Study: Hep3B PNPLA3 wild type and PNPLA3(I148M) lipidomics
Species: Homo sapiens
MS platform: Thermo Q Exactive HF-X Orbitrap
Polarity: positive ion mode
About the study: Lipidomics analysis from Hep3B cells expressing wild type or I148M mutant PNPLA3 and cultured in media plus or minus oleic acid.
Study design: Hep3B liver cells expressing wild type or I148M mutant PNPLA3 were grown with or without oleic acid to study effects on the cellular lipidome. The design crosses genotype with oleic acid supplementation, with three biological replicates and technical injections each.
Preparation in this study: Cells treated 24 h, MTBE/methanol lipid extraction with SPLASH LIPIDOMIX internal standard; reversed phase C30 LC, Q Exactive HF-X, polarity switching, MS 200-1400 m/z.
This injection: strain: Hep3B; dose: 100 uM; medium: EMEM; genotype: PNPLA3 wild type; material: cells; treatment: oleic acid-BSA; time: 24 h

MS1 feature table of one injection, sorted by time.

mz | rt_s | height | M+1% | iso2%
1123.7807 | 808 | 5.8e5 | - | -
767.6017 | 808 | 5.4e5 | - | -
1376.0773 | 808 | 1.2e6 | 50 | -
1326.8620 | 808 | 6.1e5 | 60 | -
1104.9415 | 808 | 5.5e5 | - | -
806.5685 | 809 | 3.4e6 | 59 | -
563.4641 | 809 | 2.8e6 | 35 | -
558.5087 | 809 | 1.4e6 | 45 | -
512.4153 | 809 | 9.7e5 | - | -
579.4380 | 809 | 8.3e5 | - | -
523.4717 | 809 | 6.7e5 | - | -
1561.1975 | 809 | 5.3e5 | - | -
745.6214 | 810 | 5.1e6 | 50 | 11
549.4873 | 810 | 4.8e6 | 38 | -
285.2421 | 810 | 4.0e6 | 23 | -
1129.9547 | 810 | 3.3e6 | 80 | 31
986.7126 | 810 | 1.5e6 | 50 | -
848.6156 | 810 | 1.4e6 | 50 | -
680.4796 | 810 | 1.3e6 | - | -
605.4537 | 811 | 6.2e6 | 40 | 12
1375.0734 | 811 | 1.1e6 | - | -
1151.0150 | 811 | 7.5e5 | 94 | -
1171.9451 | 811 | 6.4e5 | 83 | -
706.5378 | 812 | 3.1e6 | 43 | 16
906.6319 | 812 | 6.1e5 | - | -
1205.9864 | 813 | 1.2e6 | 66 | -
846.5998 | 813 | 1.0e6 | 53 | -
629.5027 | 813 | 6.0e5 | - | -
688.5502 | 813 | 5.7e5 | - | -
703.6542 | 813 | 5.6e5 | - | -
567.4985 | 813 | 5.2e5 | - | -
1080.7402 | 814 | 2.0e6 | 66 | 27
713.6550 | 814 | 6.9e5 | - | -
639.4953 | 815 | 6.3e6 | 44 | 12
1232.0015 | 815 | 2.5e6 | 77 | 30
655.4692 | 815 | 2.3e6 | 36 | -
617.5124 | 815 | 8.6e5 | - | -
1451.1025 | 815 | 5.6e5 | - | -
634.5399 | 816 | 7.2e6 | 37 | 11
313.2733 | 816 | 2.4e6 | 22 | -
700.6060 | 816 | 6.6e5 | - | -
723.5102 | 816 | 6.3e5 | - | -
818.5680 | 816 | 4.8e5 | - | -
361.2732 | 817 | 1.6e6 | 33 | -
1308.0331 | 817 | 9.0e5 | 76 | -
676.5264 | 817 | 6.9e5 | - | -
1425.0901 | 817 | 6.7e5 | - | -
1068.6865 | 817 | 6.7e5 | - | -
1440.1064 | 817 | 6.5e5 | - | -
1582.1744 | 817 | 5.7e5 | - | -
643.5288 | 818 | 4.6e6 | 42 | 13
1258.0177 | 818 | 2.8e6 | 93 | 35
780.5504 | 818 | 1.1e6 | 55 | -
934.6373 | 818 | 1.1e6 | - | -
287.2365 | 818 | 5.8e5 | - | -
1558.1694 | 818 | 5.6e5 | - | -
1533.1619 | 818 | 5.1e5 | 96 | -
524.5397 | 818 | 5.2e6 | 36 | -
797.6532 | 818 | 3.7e6 | 63 | 12
653.5494 | 818 | 1.2e6 | - | -
1519.1502 | 818 | 6.4e5 | 71 | -
655.5637 | 818 | 6.1e5 | - | -
788.5414 | 818 | 5.2e5 | - | -
557.4449 | 818 | 5.2e5 | - | -
740.5557 | 818 | 5.0e5 | - | -
822.6349 | 818 | 5.0e5 | - | -
702.5421 | 819 | 5.2e6 | 49 | -
803.6249 | 819 | 1.9e6 | - | -
214.4151 | 819 | 1.2e6 | - | -
617.5492 | 819 | 1.1e6 | 48 | -
1389.0888 | 819 | 8.6e5 | 128 | -
780.9402 | 819 | 7.6e5 | - | -
1528.1271 | 819 | 6.0e5 | 97 | -
1427.1025 | 819 | 5.3e5 | - | -
792.5502 | 820 | 4.6e6 | 51 | -
1132.7708 | 820 | 3.2e6 | 59 | 26
1502.1167 | 820 | 9.2e5 | 92 | -
774.6665 | 820 | 9.1e5 | - | -
1363.0723 | 820 | 9.1e5 | - | -
1564.1312 | 820 | 8.9e5 | 75 | 70
1568.1578 | 820 | 7.9e5 | 54 | -
1149.7964 | 820 | 7.3e5 | - | -
1583.1808 | 820 | 7.0e5 | - | -
527.4343 | 820 | 6.3e5 | - | -
629.5496 | 821 | 5.4e6 | 48 | -
591.5340 | 821 | 2.5e6 | 47 | -
1540.1322 | 821 | 1.5e6 | 91 | 55
1544.1605 | 821 | 1.4e6 | 100 | -
1401.0878 | 821 | 8.0e5 | 75 | -
468.3892 | 821 | 7.1e5 | - | -
981.8584 | 821 | 5.1e5 | - | -
754.5349 | 822 | 1.5e6 | 59 | -
1570.1768 | 822 | 7.3e5 | 94 | -
1532.1568 | 822 | 5.2e5 | - | -
818.6419 | 822 | 5.1e5 | - | -
764.3562 | 822 | 4.8e5 | - | -
707.4999 | 823 | 3.6e6 | 49 | 22
669.5448 | 823 | 3.3e6 | 39 | -
770.6033 | 823 | 3.1e6 | - | -
860.6132 | 823 | 2.0e6 | 45 | -
387.2893 | 823 | 1.0e6 | - | -
768.3360 | 823 | 8.1e5 | - | -
1364.0774 | 823 | 6.7e5 | - | -
812.5620 | 823 | 5.9e5 | 66 | -
419.3152 | 823 | 5.8e5 | - | -
704.5490 | 823 | 5.6e5 | - | -
1181.9857 | 824 | 3.8e6 | 76 | 33
338.3414 | 824 | 5.8e5 | - | -
728.5581 | 825 | 3.2e6 | 51 | 8
766.5712 | 825 | 7.4e5 | 52 | -
1285.0372 | 826 | 1.3e6 | 26 | -
850.6304 | 826 | 1.1e6 | 53 | -
868.6062 | 826 | 9.8e5 | - | -
1284.0344 | 826 | 9.2e5 | - | -
830.5916 | 826 | 6.7e5 | - | -
452.3942 | 826 | 6.7e5 | - | -
712.5870 | 826 | 6.5e5 | 56 | -
311.2576 | 826 | 6.1e6 | 19 | -
575.5028 | 826 | 5.8e6 | 51 | 9
1203.0465 | 826 | 1.3e6 | 65 | -
593.5133 | 826 | 8.7e5 | - | -
822.5968 | 827 | 6.1e6 | 54 | -
774.5338 | 827 | 9.2e5 | - | -
902.8176 | 827 | 5.7e5 | 56 | -
665.4597 | 827 | 5.4e5 | - | -
1263.8301 | 827 | 5.1e5 | - | -
1223.9766 | 828 | 1.2e6 | 75 | 46
771.6371 | 828 | 1.2e6 | - | -
886.6286 | 830 | 6.9e5 | 63 | -
794.6051 | 831 | 4.6e6 | - | -
688.5203 | 831 | 8.2e5 | - | -
1136.7650 | 831 | 5.6e5 | 54 | -
772.6412 | 831 | 5.2e5 | - | -
702.6508 | 832 | 1.2e6 | - | -
847.6891 | 832 | 1.1e6 | 45 | -
970.7180 | 832 | 9.6e5 | 50 | -
704.6303 | 832 | 7.4e5 | - | -
717.6130 | 832 | 5.6e5 | - | -
550.5552 | 833 | 1.7e6 | 41 | -
890.6367 | 833 | 1.3e6 | 52 | -
556.4415 | 833 | 1.1e6 | - | -
820.6212 | 834 | 4.1e6 | 51 | -
842.5913 | 834 | 1.3e6 | 56 | -
214.4129 | 834 | 6.3e5 | - | -
795.6086 | 835 | 2.3e6 | - | -
1181.0389 | 835 | 1.4e6 | 82 | 38
604.5056 | 835 | 7.4e5 | 45 | -
588.5321 | 835 | 6.6e6 | 35 | 9
778.5749 | 835 | 3.3e6 | 54 | 11
1106.7553 | 835 | 1.8e6 | 68 | -
610.5855 | 835 | 1.5e6 | 40 | -
530.5293 | 835 | 5.9e5 | 32 | -
264.2684 | 835 | 5.1e5 | - | -
824.6146 | 836 | 3.6e6 | 57 | -
1234.0172 | 836 | 2.5e6 | 77 | 34
1207.0547 | 836 | 1.4e6 | 93 | 30
337.2733 | 837 | 3.4e6 | 26 | -
537.5350 | 837 | 1.3e6 | - | -
1260.0331 | 838 | 3.8e6 | 96 | 43
601.5185 | 838 | 3.0e6 | 47 | -
570.4571 | 838 | 1.9e6 | - | -
665.5978 | 838 | 1.9e6 | - | -
658.5954 | 838 | 7.5e5 | - | -
663.5661 | 838 | 7.5e5 | 35 | -
683.6081 | 839 | 1.9e6 | - | -
619.5293 | 839 | 1.7e6 | 52 | -
718.6453 | 839 | 1.3e6 | - | -
1052.6910 | 840 | 5.6e5 | 71 | -
609.5923 | 842 | 1.5e6 | 56 | -
274.2737 | 843 | 2.1e6 | - | -
729.6606 | 843 | 2.0e6 | 46 | -
707.6049 | 843 | 1.7e6 | 45 | 14
1027.9123 | 843 | 1.4e6 | 75 | -
657.5926 | 843 | 1.4e6 | - | -
687.6305 | 843 | 1.3e6 | - | -
1011.9056 | 843 | 1.1e6 | 79 | 30
666.6582 | 843 | 1.0e6 | - | -
631.5743 | 843 | 9.4e5 | 41 | -
725.6872 | 843 | 8.3e5 | 35 | -
739.5734 | 843 | 5.3e5 | - | -
290.2686 | 843 | 4.8e5 | - | -
822.5976 | 844 | 4.2e6 | - | -
745.6550 | 844 | 3.8e6 | 40 | 10
703.6256 | 844 | 2.9e6 | - | -
1005.8560 | 844 | 1.3e6 | 73 | -
352.2455 | 844 | 6.2e5 | - | -
723.6012 | 845 | 3.5e6 | 47 | 14
748.6132 | 845 | 3.1e6 | 15 | -
227.0701 | 845 | 1.5e6 | - | -
271.1514 | 845 | 7.4e5 | - | -
683.6567 | 846 | 8.3e5 | - | -
313.3209 | 846 | 8.3e5 | - | -
665.5114 | 846 | 7.5e5 | 62 | -
641.5974 | 847 | 1.0e6 | 54 | -
658.6243 | 847 | 8.5e5 | 49 | -
719.6492 | 847 | 7.0e5 | - | -
660.5559 | 847 | 6.8e5 | 54 | -
818.5659 | 847 | 2.1e6 | 53 | 14
768.5877 | 847 | 1.9e6 | - | -
496.4204 | 847 | 1.1e6 | - | -
868.5807 | 847 | 5.0e5 | 77 | -
826.6303 | 848 | 2.3e6 | - | -
655.5653 | 848 | 1.4e6 | 57 | -
707.4983 | 848 | 1.4e6 | 59 | -
369.3514 | 848 | 8.7e5 | - | -
732.5894 | 848 | 7.5e5 | - | -
640.5623 | 848 | 7.3e5 | 51 | -
618.5812 | 848 | 7.2e5 | 43 | -
600.5712 | 848 | 5.9e5 | 48 | -
712.5870 | 849 | 4.2e6 | 50 | 18
717.5421 | 849 | 3.4e6 | 51 | 20
691.5268 | 849 | 2.9e6 | 44 | 16
733.5161 | 849 | 1.6e6 | 39 | 20
773.6246 | 849 | 1.5e6 | - | -
684.6105 | 849 | 1.0e6 | - | -
866.2013 | 849 | 6.0e5 | 82 | 88
1566.1476 | 849 | 5.7e5 | 110 | -
695.5608 | 849 | 5.5e5 | 57 | -
633.5814 | 850 | 8.0e5 | - | -
686.5727 | 851 | 3.4e6 | 37 | 10
860.6138 | 851 | 1.4e6 | 59 | -
1540.1302 | 851 | 1.1e6 | 90 | 51
769.5907 | 851 | 1.0e6 | - | -
910.6343 | 851 | 1.0e6 | 38 | 36
1375.8435 | 851 | 9.3e5 | 84 | -
792.5505 | 852 | 4.2e6 | 53 | -
629.5498 | 852 | 4.0e6 | 47 | -
888.6466 | 852 | 3.7e6 | 58 | -
772.6210 | 852 | 3.2e6 | - | -
1353.8617 | 852 | 2.9e6 | 76 | 34
1370.8882 | 852 | 1.3e6 | 72 | 44
666.6010 | 852 | 9.1e5 | - | -
742.5718 | 852 | 7.3e5 | - | -
814.5315 | 852 | 5.5e5 | 61 | -
1120.7701 | 853 | 1.2e6 | 82 | 37
614.5477 | 854 | 1.4e6 | 44 | -
827.6328 | 854 | 1.3e6 | 31 | -
758.6051 | 854 | 1.1e6 | - | -
796.6205 | 855 | 5.5e6 | 47 | -
807.6342 | 855 | 4.6e6 | 47 | 14
592.5657 | 856 | 1.6e6 | 52 | -
849.6167 | 856 | 1.2e6 | - | -
1558.1788 | 856 | 1.0e6 | 86 | -
946.5713 | 856 | 9.1e5 | - | -
852.6464 | 856 | 8.2e5 | - | -
571.4605 | 856 | 7.3e5 | - | -
872.6154 | 856 | 6.9e5 | 67 | -
1153.8012 | 856 | 5.3e5 | - | -
804.6269 | 856 | 4.9e5 | - | -
890.6612 | 856 | 2.9e6 | 48 | 19
574.5553 | 856 | 1.4e6 | - | -
886.6284 | 856 | 6.6e5 | - | -
1199.0913 | 856 | 6.4e5 | - | -
782.6529 | 856 | 5.4e5 | - | -
822.6368 | 857 | 2.3e6 | 44 | -
832.6545 | 857 | 2.1e6 | - | -
800.1071 | 857 | 9.5e5 | - | -
793.6303 | 857 | 5.0e5 | - | -
826.5717 | 858 | 5.4e6 | 46 | 21
605.5835 | 858 | 4.4e6 | 36 | -
610.5396 | 858 | 3.5e6 | 37 | -
1398.1476 | 858 | 3.0e6 | 76 | -
862.6297 | 858 | 1.8e6 | 49 | -
570.5466 | 858 | 1.4e6 | - | -
299.2578 | 858 | 1.2e6 | - | -
626.5134 | 858 | 1.2e6 | 46 | -
1455.1315 | 858 | 6.5e5 | - | -
363.2885 | 858 | 6.1e5 | - | -
789.5331 | 859 | 2.1e6 | - | -
878.5850 | 859 | 1.3e6 | 57 | -
346.3328 | 859 | 1.3e6 | - | -
1198.0884 | 859 | 1.1e6 | - | -
1611.2035 | 859 | 7.7e5 | - | -
789.6540 | 860 | 5.3e6 | - | -
662.5713 | 860 | 4.9e6 | 50 | -
820.5840 | 860 | 3.6e6 | 55 | -
781.6196 | 860 | 2.2e6 | 64 | -
667.5266 | 860 | 1.4e6 | 53 | -
756.6340 | 860 | 1.0e6 | - | -
645.5445 | 860 | 9.9e5 | - | -
1424.1617 | 860 | 8.9e5 | - | -
798.6279 | 860 | 7.7e5 | - | -
683.4989 | 860 | 7.6e5 | - | -
788.7003 | 861 | 6.3e6 | - | -
1578.2341 | 861 | 2.9e6 | - | -
762.6346 | 861 | 2.4e6 | 53 | -
789.0204 | 861 | 1.1e6 | 48 | -
1599.2032 | 861 | 1.1e6 | - | -
598.5404 | 861 | 9.0e5 | - | -
872.5666 | 861 | 8.4e5 | - | -
788.1899 | 861 | 6.6e5 | - | -
800.5536 | 862 | 1.1e6 | - | -
852.5875 | 863 | 3.2e6 | 43 | -
821.4687 | 863 | 2.6e6 | - | -
807.8739 | 863 | 2.5e6 | - | -
1551.2104 | 863 | 2.0e6 | 54 | -
822.4859 | 863 | 1.4e6 | - | -
579.5338 | 863 | 1.4e6 | - | -
858.6676 | 863 | 1.3e6 | 50 | -
203.6541 | 863 | 1.0e6 | - | -
768.7928 | 863 | 8.7e5 | - | -
742.5345 | 863 | 7.0e5 | - | -
815.0652 | 863 | 6.5e5 | - | -
631.5651 | 864 | 7.5e6 | 49 | 16
1577.2282 | 864 | 5.3e6 | - | -
833.6507 | 864 | 4.8e6 | 55 | 12
1544.1597 | 864 | 2.3e6 | 93 | 46
1628.2557 | 864 | 2.0e6 | 115 | 64
808.8668 | 864 | 1.3e6 | - | -
1582.1739 | 864 | 9.9e5 | - | -
734.6037 | 864 | 6.7e5 | - | -
1603.2445 | 864 | 5.8e6 | 56 | 22
1586.2097 | 864 | 4.0e6 | 99 | 49
794.5668 | 864 | 3.9e6 | 42 | -
214.4177 | 864 | 1.6e6 | - | -
1579.2317 | 864 | 1.4e6 | - | -
1417.1164 | 864 | 8.6e5 | - | -
1609.1918 | 864 | 8.0e5 | - | -
1624.2162 | 864 | 7.2e5 | - | -
766.3433 | 865 | 8.0e5 | - | -
778.9001 | 865 | 7.3e5 | - | -
203.9055 | 865 | 5.5e5 | - | -
1576.2245 | 866 | 5.4e6 | - | -
814.5405 | 866 | 3.0e6 | - | -
1550.2085 | 866 | 2.2e6 | - | -
624.5550 | 866 | 1.3e6 | - | -
818.5898 | 867 | 4.6e6 | 58 | -
1518.1454 | 867 | 4.4e6 | 96 | 48
302.7924 | 867 | 8.2e5 | - | -
200.3644 | 867 | 6.6e5 | - | -
203.9099 | 867 | 6.2e5 | - | -
1602.2404 | 868 | 6.0e6 | - | -
788.7252 | 868 | 2.2e6 | 54 | -
214.4138 | 868 | 2.1e6 | - | -
1556.1579 | 868 | 2.1e6 | 49 | -
808.6654 | 868 | 1.8e6 | 65 | -
811.7044 | 868 | 1.6e6 | - | -
1583.1739 | 868 | 9.3e5 | - | -
203.6593 | 868 | 8.6e5 | - | -
804.9495 | 868 | 5.3e5 | - | -
782.1787 | 869 | 3.5e6 | - | -
795.1302 | 869 | 3.4e6 | - | -
1508.1592 | 869 | 2.3e6 | 84 | -
752.5683 | 869 | 2.0e6 | - | -
796.1465 | 869 | 1.9e6 | - | -
783.1703 | 869 | 1.7e6 | - | -
740.6400 | 869 | 1.7e6 | - | -
753.5813 | 869 | 8.3e5 | - | -
741.6309 | 869 | 8.1e5 | - | -
756.4812 | 869 | 8.0e5 | - | -
789.7036 | 870 | 3.0e6 | - | -
1514.1128 | 871 | 1.1e6 | 89 | -
681.5810 | 871 | 1.1e6 | - | -
781.6194 | 871 | 1.0e6 | - | -
830.5213 | 871 | 8.1e5 | - | -
1568.1615 | 872 | 1.9e6 | 89 | 68
788.2158 | 872 | 9.9e5 | - | -
828.5745 | 872 | 9.0e5 | - | -
785.5881 | 872 | 3.9e6 | - | -
1354.8934 | 872 | 3.5e6 | 77 | 39
1610.2112 | 872 | 1.4e6 | 89 | 45
1337.8662 | 873 | 6.4e6 | 69 | 34
1359.8461 | 873 | 3.1e6 | 69 | 38
846.6110 | 873 | 1.6e6 | - | -
659.5969 | 873 | 1.6e6 | 52 | -
1636.2212 | 873 | 8.0e5 | - | -
872.5669 | 873 | 7.3e5 | - | -
789.5330 | 874 | 2.4e6 | - | -
1172.7644 | 874 | 1.3e6 | 67 | -
813.1157 | 874 | 1.0e6 | - | -
788.4312 | 874 | 9.5e5 | - | -
827.6319 | 874 | 6.7e5 | - | -
773.6235 | 874 | 5.8e5 | - | -
892.6054 | 875 | 8.5e5 | - | -
1598.2070 | 875 | 8.4e5 | - | -
809.5867 | 875 | 8.3e5 | - | -
824.1074 | 875 | 7.4e5 | - | -
789.0350 | 875 | 7.3e5 | - | -
659.5121 | 875 | 7.2e5 | - | -
848.6158 | 876 | 4.3e6 | 63 | 24
789.5505 | 876 | 1.8e6 | - | -
759.5745 | 876 | 1.4e6 | - | -
753.6120 | 876 | 1.0e6 | - | -
800.1076 | 876 | 1.0e6 | - | -
706.5368 | 876 | 8.0e5 | - | -
808.0907 | 876 | 6.4e5 | - | -
776.5741 | 876 | 5.9e5 | - | -
763.5622 | 876 | 5.9e5 | - | -
1624.2198 | 876 | 5.4e5 | - | -
1217.9110 | 877 | 9.0e5 | - | -
646.6108 | 877 | 5.2e5 | - | -
808.8689 | 877 | 5.1e5 | - | -
811.0996 | 878 | 1.1e6 | - | -
891.6654 | 878 | 7.0e5 | - | -
703.5734 | 878 | 5.4e5 | - | -
788.6821 | 879 | 5.5e6 | - | -
788.7731 | 879 | 8.0e5 | - | -
832.6539 | 880 | 2.4e6 | - | -
744.5538 | 880 | 6.2e5 | - | -
567.5731 | 880 | 6.1e5 | - | -
